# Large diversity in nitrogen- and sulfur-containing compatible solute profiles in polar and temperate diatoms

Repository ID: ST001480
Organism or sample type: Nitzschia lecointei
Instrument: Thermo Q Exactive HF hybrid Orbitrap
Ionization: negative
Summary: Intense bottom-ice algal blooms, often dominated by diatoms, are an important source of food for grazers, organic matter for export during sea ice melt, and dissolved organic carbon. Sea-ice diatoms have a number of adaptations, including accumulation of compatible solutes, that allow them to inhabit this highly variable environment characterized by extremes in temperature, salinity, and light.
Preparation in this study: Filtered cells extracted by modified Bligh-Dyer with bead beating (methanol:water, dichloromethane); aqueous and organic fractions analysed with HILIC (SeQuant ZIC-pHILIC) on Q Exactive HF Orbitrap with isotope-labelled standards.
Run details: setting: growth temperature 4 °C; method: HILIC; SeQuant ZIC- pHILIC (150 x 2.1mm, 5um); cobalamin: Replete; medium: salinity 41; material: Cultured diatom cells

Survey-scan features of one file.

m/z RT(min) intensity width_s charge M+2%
145.086 2.07 3.1e5 9 - -
199.007 2.07 2.2e5 6 - -
168.102 2.07 1.7e5 4 - -
366.201 2.07 1.5e5 7 - -
93.033 2.08 3.3e5 49 - -
137.024 2.10 3.9e5 6 - -
129.055 2.10 3.4e5 12 - -
60.957 2.10 3.0e5 62 - -
163.062 2.10 2.3e5 6 - -
169.086 2.10 2.2e5 15 - -
125.096 2.10 1.5e5 11 - -
251.129 2.10 1.1e5 7 - -
180.033 2.11 4.8e5 7 - -
148.051 2.11 1.7e5 8 - -
134.035 2.11 1.7e5 13 - -
111.055 2.11 1.6e5 7 - -
150.067 2.11 1.2e5 8 - -
61.017 2.13 5.4e5 6 - -
179.034 2.13 4.7e5 8 - -
181.087 2.13 2.0e5 7 - -
367.213 2.14 3.6e5 15 - -
60.973 2.14 1.5e5 14 - -
115.003 2.14 1.1e5 14 - -
171.102 2.16 5.4e5 22 - -
154.087 2.16 2.6e5 13 - -
89.042 2.16 1.8e5 13 - -
61.002 2.18 3.4e5 8 - -
60.979 2.18 2.4e5 16 - -
146.965 2.18 2.4e5 43 - -
78.918 2.18 1.7e5 22 - -
206.163 2.18 1.3e5 17 - -
76.969 2.19 7.5e5 129 - -
239.129 2.19 1.5e5 8 - -
383.096 2.21 6.5e5 8 - -
60.979 2.21 2.2e5 15 - -
163.105 2.21 1.3e5 6 - -
138.019 2.22 2.8e5 10 - -
61.027 2.22 2.7e5 12 - -
96.008 2.22 1.4e5 17 - -
105.045 2.24 7.5e5 6 - -
130.040 2.24 7.1e5 9 - -
136.051 2.24 7.1e5 4 - -
68.013 2.24 6.1e5 11 - -
110.035 2.24 5.7e5 7 - -
171.067 2.24 5.6e5 5 - -
121.051 2.24 5.5e5 6 - -
82.029 2.24 5.1e5 4 - -
118.040 2.24 5.0e5 4 - -
61.007 2.24 1.3e5 7 - -
187.134 2.27 2.5e5 8 - -
336.328 2.28 1.2e5 4 - -
131.070 2.30 5.3e5 8 - -
228.160 2.30 2.7e5 6 - -
169.098 2.30 8.1e4 7 - -
187.097 2.30 8.0e4 7 - -
227.482 2.31 2.1e5 55 - -
89.023 2.31 9.6e4 11 - -
256.237 2.33 3.1e5 166 - -
383.208 2.33 2.4e5 13 - -
169.008 2.33 1.9e5 9 - -
99.925 2.33 9.6e4 7 - -
135.044 2.35 4.2e5 9 - -
283.637 2.35 8.4e4 6 - -
60.974 2.36 1.5e5 35 - -
163.076 2.39 3.1e5 8 - -
183.102 2.39 3.1e5 12 - -
155.071 2.39 2.4e5 8 - -
96.008 2.39 1.4e5 12 - -
60.967 2.41 7.5e5 6 - -
114.019 2.41 1.7e5 3 - -
154.998 2.41 1.5e5 10 - -
117.018 2.41 1.1e5 4 - -
61.017 2.42 5.5e5 8 - -
163.062 2.42 4.5e5 10 - -
61.027 2.42 3.5e5 9 - -
134.035 2.42 3.4e5 12 - -
61.005 2.42 2.4e5 23 - -
156.996 2.42 1.1e5 10 - -
60.869 2.46 5.9e5 14 - -
214.081 2.46 3.1e5 12 - -
167.087 2.46 1.1e5 9 - -
81.045 2.47 7.0e5 8 - -
131.035 2.47 6.8e5 9 - -
133.051 2.47 6.7e5 7 - -
136.051 2.47 6.4e5 7 - -
130.040 2.47 6.3e5 7 - -
82.029 2.47 6.2e5 7 - -
68.013 2.47 6.1e5 10 - -
111.055 2.47 5.7e5 10 - -
123.055 2.47 5.7e5 10 - -
147.067 2.47 5.6e5 7 - -
110.035 2.47 5.3e5 8 - -
148.051 2.47 4.8e5 10 - -
124.051 2.47 4.5e5 9 - -
159.067 2.47 4.4e5 8 - -
150.067 2.47 4.0e5 7 - -
95.024 2.47 4.0e5 10 - -
171.067 2.47 3.5e5 7 - -
96.056 2.47 3.3e5 9 - -
186.078 2.47 3.1e5 13 - -
175.062 2.47 2.7e5 10 - -
173.082 2.47 2.6e5 5 - -
146.072 2.47 1.8e5 10 - -
173.118 2.49 5.9e5 6 - -
193.087 2.49 5.3e5 10 - -
211.097 2.49 1.8e5 14 - -
149.096 2.49 1.6e5 10 - -
227.478 2.49 1.4e5 13 - -
214.145 2.50 1.7e5 5 - -
269.140 2.50 1.4e5 9 - -
169.086 2.52 2.0e5 17 - -
215.129 2.52 1.9e5 4 - -
185.082 2.52 1.5e5 18 - -
61.027 2.54 3.5e5 8 - -
64.000 2.54 1.4e5 25 - -
307.156 2.54 1.3e5 7 - -
61.017 2.55 4.8e5 9 - -
88.003 2.57 2.0e5 14 - -
515.251 2.58 2.1e5 8 - -
115.003 2.60 1.0e5 17 - -
237.125 2.61 6.2e5 98 1 -
140.010 2.61 3.2e5 7 - -
261.135 2.61 1.5e5 5 - -
157.012 2.61 1.2e5 5 - -
73.028 2.63 1.5e5 4 - -
60.979 2.64 2.4e5 26 - -
215.049 2.64 1.5e5 7 - -
312.171 2.66 4.0e5 6 - -
241.120 2.66 2.0e5 4 - -
99.044 2.66 1.1e5 7 - -
114.935 2.67 4.2e5 5 - -
61.027 2.67 3.0e5 7 - -
137.940 2.67 1.6e5 23 - -
88.039 2.67 1.3e5 27 - -
239.140 2.67 1.2e5 6 - -
145.051 2.69 7.1e5 7 - -
92.021 2.69 5.1e5 5 - -
117.055 2.69 3.3e5 6 - -
531.246 2.69 2.8e5 5 - -
157.086 2.69 2.6e5 5 - -
397.187 2.69 2.4e5 7 - -
185.082 2.69 2.2e5 7 - -
93.000 2.69 2.2e5 5 - -
399.203 2.69 1.7e5 5 - -
383.208 2.69 1.6e5 5 - -
133.991 2.71 5.2e5 5 - -
143.071 2.71 4.0e5 5 - -
187.097 2.71 2.9e5 6 - -
99.008 2.71 2.5e5 6 - -
199.097 2.71 2.3e5 5 - -
193.066 2.71 2.1e5 8 - -
145.086 2.71 2.0e5 7 - -
187.108 2.71 1.7e5 4 - -
146.024 2.71 1.5e5 7 - -
60.967 2.72 7.4e5 4 - -
122.024 2.72 6.2e5 7 - -
323.150 2.72 4.6e5 4 - -
215.092 2.72 1.3e5 20 - -
60.869 2.74 6.0e5 20 - -
281.108 2.74 1.8e5 16 - -
188.093 2.74 1.0e5 12 - -
117.018 2.77 1.7e5 48 - -
283.637 2.77 1.1e5 36 - -
61.004 2.78 2.8e5 33 - -
123.901 2.78 1.4e5 10 - -
145.051 2.80 7.3e5 5 - -
68.013 2.80 5.8e5 7 - -
121.051 2.80 5.7e5 4 - -
136.051 2.80 5.7e5 6 - -
105.045 2.80 5.7e5 6 - -
130.040 2.80 5.6e5 4 - -
81.045 2.80 5.3e5 5 - -
82.029 2.80 5.2e5 5 - -
133.051 2.80 5.1e5 6 - -
148.051 2.80 4.8e5 8 - -
134.035 2.80 4.7e5 6 - -
65.997 2.80 4.6e5 7 - -
186.078 2.80 4.5e5 6 - -
118.040 2.80 4.5e5 4 - -
123.055 2.80 4.4e5 5 - -
110.035 2.80 4.4e5 6 - -
124.051 2.80 4.0e5 5 - -
150.066 2.80 4.0e5 6 - -
138.066 2.80 3.9e5 6 - -
131.035 2.80 3.9e5 4 - -
171.067 2.80 3.8e5 4 - -
66.009 2.80 3.8e5 4 - -
157.051 2.80 3.7e5 4 - -
99.019 2.80 3.2e5 6 - -
159.067 2.80 3.2e5 3 - -
122.035 2.80 3.1e5 6 - -
134.071 2.80 2.9e5 4 - -
108.056 2.80 2.8e5 3 - -
146.072 2.80 2.7e5 3 - -
173.083 2.80 2.5e5 4 - -
107.024 2.80 2.4e5 13 - -
175.062 2.80 2.3e5 5 - -
74.024 2.80 2.2e5 5 - -
96.056 2.80 2.2e5 7 - -
84.008 2.80 2.1e5 60 - -
